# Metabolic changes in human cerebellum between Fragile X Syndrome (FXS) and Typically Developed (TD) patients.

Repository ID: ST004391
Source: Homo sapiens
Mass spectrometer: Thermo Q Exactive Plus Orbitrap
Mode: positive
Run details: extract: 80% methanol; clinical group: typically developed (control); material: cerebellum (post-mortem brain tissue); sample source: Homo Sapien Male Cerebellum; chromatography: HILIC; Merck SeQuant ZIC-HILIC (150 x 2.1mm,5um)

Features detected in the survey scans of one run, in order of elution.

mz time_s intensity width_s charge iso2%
124.041 840 3.7e4 26 - -
107.967 840 2.9e4 22 - -
119.090 840 2.7e4 33 - -
272.222 840 2.5e4 20 - -
120.089 840 2.0e4 19 - -
171.142 842 2.9e4 73 - -
115.095 842 2.7e4 20 - -
255.195 842 2.5e4 77 - -
203.007 842 2.5e4 16 - -
182.118 842 2.1e4 20 - -
198.149 842 2.1e4 19 - -
246.170 842 1.6e4 13 - -
134.081 843 5.4e4 9 - -
199.170 843 2.9e4 16 - -
418.379 843 2.3e4 9 - -
437.345 843 2.2e4 19 - -
141.051 843 2.1e4 23 - -
136.076 843 2.0e4 25 - -
155.957 843 1.9e4 12 - -
209.154 845 3.2e4 12 - -
131.082 845 2.3e4 17 - -
212.105 846 4.6e4 31 - -
294.227 846 2.7e4 62 - -
132.077 846 2.6e4 16 - -
75.103 846 2.1e4 9 - -
213.185 846 1.9e4 12 - -
88.078 847 8.4e4 7 - -
212.105 847 5.3e4 32 - -
252.144 847 2.0e4 13 - -
134.081 849 5.1e4 12 - -
73.077 849 2.9e4 26 - -
160.108 849 2.5e4 15 - -
123.080 849 2.4e4 13 - -
489.361 849 2.4e4 13 - -
169.086 849 2.3e4 9 - -
241.216 850 2.6e4 32 - -
208.133 852 2.8e4 67 - -
136.087 852 2.8e4 121 - -
173.165 852 2.3e4 17 - -
82.014 853 3.3e4 158 - -
284.961 853 2.9e4 19 - -
98.060 853 2.7e4 10 - -
137.071 853 2.0e4 12 - -
240.855 853 2.0e4 12 - -
256.175 855 2.3e4 46 - -
214.981 855 2.1e4 10 - -
229.236 855 2.1e4 22 - -
105.074 855 2.1e4 23 - -
536.165 855 2.0e4 6 - -
290.269 855 2.0e4 12 - -
244.227 856 2.1e4 38 - -
212.085 858 5.9e4 123 - -
83.050 858 2.4e4 38 - -
223.169 858 2.3e4 41 - -
90.055 858 2.3e4 16 - -
238.936 858 2.3e4 25 - -
198.962 858 1.9e4 7 - -
212.091 859 1.5e5 17 - -
308.007 859 3.0e4 35 - -
212.033 859 2.6e4 23 - -
336.311 859 2.3e4 10 - -
302.196 859 2.3e4 16 - -
144.065 859 2.2e4 45 - -
141.051 859 1.6e4 12 - -
258.170 861 2.6e4 62 - -
184.133 861 2.3e4 17 - -
182.190 861 1.7e4 9 - -
248.931 862 5.5e4 218 - -
212.105 862 4.5e4 36 - -
365.105 863 3.1e4 25 - -
164.092 863 2.9e4 45 - -
239.128 863 2.5e4 91 - -
212.081 863 2.3e4 51 - -
254.898 863 2.3e4 29 - -
253.180 863 2.3e4 23 - -
230.139 863 2.2e4 52 - -
120.066 863 2.2e4 12 - -
325.143 863 2.0e4 13 - -
184.920 863 1.8e4 16 - -
307.948 865 2.2e4 25 - -
97.065 866 3.3e4 15 - -
201.992 866 2.5e4 12 - -
126.066 866 2.4e4 23 - -
246.170 866 2.0e4 13 - -
116.976 869 2.5e4 51 - -
190.050 869 2.2e4 25 - -
174.112 871 3.0e4 90 - -
127.075 871 2.7e4 29 - -
151.087 871 2.1e4 16 - -
272.258 871 1.9e4 16 - -
255.232 872 2.8e4 31 - -
187.097 872 2.5e4 31 - -
271.227 874 2.8e4 67 - -
420.332 874 2.3e4 13 - -
197.165 874 2.1e4 10 - -
437.345 874 2.1e4 15 - -
147.065 874 2.1e4 13 - -
87.045 875 2.9e4 36 - -
285.181 875 2.9e4 54 - -
221.928 875 2.8e4 31 - -
